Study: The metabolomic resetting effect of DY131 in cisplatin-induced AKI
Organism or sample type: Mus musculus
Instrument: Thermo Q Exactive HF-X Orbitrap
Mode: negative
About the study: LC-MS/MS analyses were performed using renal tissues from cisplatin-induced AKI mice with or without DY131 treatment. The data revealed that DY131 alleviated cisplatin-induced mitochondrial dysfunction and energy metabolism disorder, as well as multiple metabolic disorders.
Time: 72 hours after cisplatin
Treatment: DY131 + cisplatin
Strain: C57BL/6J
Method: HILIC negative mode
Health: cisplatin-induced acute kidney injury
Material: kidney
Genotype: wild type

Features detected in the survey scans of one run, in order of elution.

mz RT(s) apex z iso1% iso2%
312.855 451 5.2e4 - - -
309.856 451 3.8e4 - - -
233.077 452 1.0e5 - - -
157.122 452 6.3e4 - - -
444.022 453 9.5e4 - - -
166.983 453 5.9e4 - - -
411.030 453 4.3e4 - - -
176.916 454 2.5e5 - - -
266.958 454 1.9e5 - - -
287.017 454 1.6e5 - - -
248.983 454 1.3e5 - - -
195.926 454 1.3e5 - - -
328.940 454 9.5e4 - - -
79.956 454 8.5e4 - - -
253.009 454 6.0e4 - - -
232.882 454 6.0e4 - - -
384.984 454 5.5e4 - - -
166.050 454 5.1e4 - - -
158.081 454 5.1e4 - - -
305.027 454 3.2e4 - - -
168.990 455 1.6e5 - - -
496.072 455 1.0e5 - - -
85.003 455 8.3e4 - - -
129.055 455 7.0e4 - - -
212.962 455 3.8e4 - - -
540.054 457 2.3e5 1 22 -
261.002 457 1.5e5 - - -
662.101 457 1.3e5 - - -
290.956 457 8.8e4 - - -
122.975 457 4.4e4 - - -
308.978 458 5.2e4 - - -
256.236 458 5.1e4 - - -
254.958 459 1.4e5 - - -
338.934 459 9.4e4 - - -
370.960 459 7.9e4 - - -
242.006 459 5.5e4 - - -
218.945 459 3.5e4 - - -
246.985 459 3.2e4 - - -
382.550 459 2.9e4 - - -
160.910 459 2.4e4 - - -
85.028 460 2.6e5 - - -
333.058 460 2.4e5 - - -
368.999 460 7.7e4 - - -
238.904 460 6.3e4 - - -
297.996 460 2.9e4 - - -
195.050 460 2.6e4 - - -
293.176 460 1.5e4 - - -
326.978 460 2.3e5 - - -
211.001 460 1.0e5 - - -
401.025 460 9.4e4 - - -
214.012 460 6.1e4 - - -
348.961 460 4.6e4 - - -
209.030 460 2.7e4 - - -
420.996 461 2.4e5 - - -
383.012 461 9.2e4 - - -
463.016 461 3.5e4 - - -
209.987 461 1.8e4 - - -
317.109 462 6.7e4 - - -
495.042 462 4.2e4 - - -
91.029 462 2.7e4 - - -
274.056 463 2.4e5 - - -
102.018 463 3.4e4 - - -
250.012 463 2.2e4 - - -
428.026 464 2.8e5 - - -
446.071 464 2.4e5 1 8 -
226.012 464 1.7e5 - - -
487.099 464 1.4e5 - - -
361.066 464 1.1e5 - - -
464.080 464 9.4e4 - - -
306.049 464 2.6e4 - - -
162.055 464 1.9e4 - - -
520.119 465 7.8e4 - - -
484.026 465 5.2e4 - - -
367.027 465 3.4e4 - - -
603.074 465 2.9e4 - - -
92.024 465 2.2e4 - - -
218.006 465 1.9e4 - - -
398.015 466 2.1e5 - - -
298.070 466 1.8e5 - - -
621.083 466 7.7e4 - - -
243.038 466 6.7e4 - - -
312.855 466 4.4e4 - - -
306.857 466 3.4e4 - - -
330.996 466 2.9e4 - - -
297.152 466 2.8e4 - - -
159.065 466 2.6e4 - - -
308.854 466 2.0e4 - - -
470.046 466 1.8e4 - - -
179.037 467 7.6e4 - - -
135.029 467 4.6e4 - - -
472.061 467 4.0e4 - - -
440.036 467 3.8e4 - - -
309.856 467 3.3e4 - - -
310.854 467 3.0e4 - - -
378.026 467 2.8e4 - - -
135.044 468 4.9e4 - - -
168.102 468 2.3e4 - - -
291.963 469 2.2e5 - - -
244.022 469 1.5e5 - - -
369.021 469 4.4e4 - - -
